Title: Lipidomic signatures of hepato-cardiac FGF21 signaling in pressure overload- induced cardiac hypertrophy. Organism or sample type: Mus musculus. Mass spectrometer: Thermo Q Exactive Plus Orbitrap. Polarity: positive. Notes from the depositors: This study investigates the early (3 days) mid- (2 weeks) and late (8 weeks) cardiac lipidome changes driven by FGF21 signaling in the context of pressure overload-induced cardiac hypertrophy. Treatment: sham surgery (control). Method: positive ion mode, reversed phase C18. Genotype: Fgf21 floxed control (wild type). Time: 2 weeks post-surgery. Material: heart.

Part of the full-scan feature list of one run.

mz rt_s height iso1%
1014.8448 965 2.0e5 -
432.2585 965 1.9e5 -
474.3061 965 1.9e5 -
332.2061 965 1.7e5 -
386.2535 965 1.7e5 -
984.8673 967 2.1e6 70
857.7592 967 2.1e6 -
998.8726 967 1.4e6 -
883.7739 967 1.3e6 -
929.8057 967 9.6e5 -
313.2729 967 3.5e5 -
302.3045 967 3.2e5 -
228.1045 967 2.4e5 -
183.1015 967 2.1e5 -
512.4160 967 1.6e5 -
362.2166 967 1.6e5 -
931.7709 969 1.9e6 58
969.8416 969 9.8e5 -
1010.8807 969 8.2e5 60
396.3316 969 3.0e5 -
330.3358 969 2.1e5 -
208.1327 969 1.5e5 -
290.1595 969 1.4e5 -
227.1749 969 1.4e5 -
1018.8790 971 2.1e6 -
1044.8950 971 1.5e6 59
1072.9256 971 1.0e6 83
856.7751 971 6.6e5 -
1007.8030 971 4.5e5 -
476.3217 971 2.6e5 -
1049.8981 971 2.2e5 -
474.3425 971 1.8e5 -
906.7905 973 1.9e6 -
490.3003 973 1.3e5 -
492.3166 973 1.2e5 -
1062.9405 976 1.7e6 86
983.8020 976 1.7e6 69
957.7870 976 1.2e6 76
502.3164 976 6.5e5 -
418.2796 976 3.9e5 -
406.2796 976 3.7e5 -
404.2640 976 3.7e5 -
832.7752 976 3.6e5 -
374.2533 976 3.1e5 -
444.2954 976 1.9e5 -
450.3067 976 1.8e5 -
424.3630 976 1.7e5 -
518.3323 976 1.6e5 -
506.3325 976 1.4e5 -
990.8474 978 1.8e6 -
1004.8377 978 1.7e6 -
914.7966 978 1.4e6 -
1074.9414 978 1.0e6 -
1054.8782 978 1.0e6 66
448.3267 978 2.0e5 -
1016.8630 980 1.2e6 -
960.8358 980 3.2e5 -
990.8209 980 2.4e5 -
986.8502 980 2.3e5 -
692.5225 980 1.4e5 -
892.8114 982 2.0e6 -
960.8668 982 1.8e6 61
881.7559 982 1.7e6 57
908.8617 982 1.2e6 66
923.8729 982 7.6e5 -
1080.8927 982 3.1e5 -
275.2767 982 2.7e5 -
195.1223 982 2.3e5 -
272.2577 982 2.2e5 -
420.2590 982 1.6e5 -
316.2111 982 1.4e5 -
504.3162 982 1.1e5 -
508.3482 982 9.7e4 -
986.8827 984 2.0e6 74
575.5025 984 1.7e6 38
931.8188 984 1.4e6 -
1000.8888 984 1.3e6 -
970.8539 984 1.3e6 -
605.5504 984 1.1e6 -
579.5345 984 1.0e6 -
629.5499 984 8.3e5 -
360.2382 984 3.5e5 -
631.5655 984 3.4e5 -
348.2377 984 2.2e5 -
464.3221 984 2.0e5 -
358.3675 984 1.7e5 -
884.8064 986 2.0e6 58
910.8202 986 2.0e6 68
1038.9408 986 2.0e6 75
959.8011 986 9.1e5 -
1075.9449 986 8.4e5 -
1088.9567 986 8.2e5 73
1009.8176 986 7.5e5 57
358.2587 986 2.2e5 -
502.3370 986 1.8e5 -
748.5417 986 1.2e5 -
788.6168 986 1.2e5 -
1036.9254 988 1.8e6 74
1048.9256 988 1.7e6 -
1083.9132 988 1.3e5 -
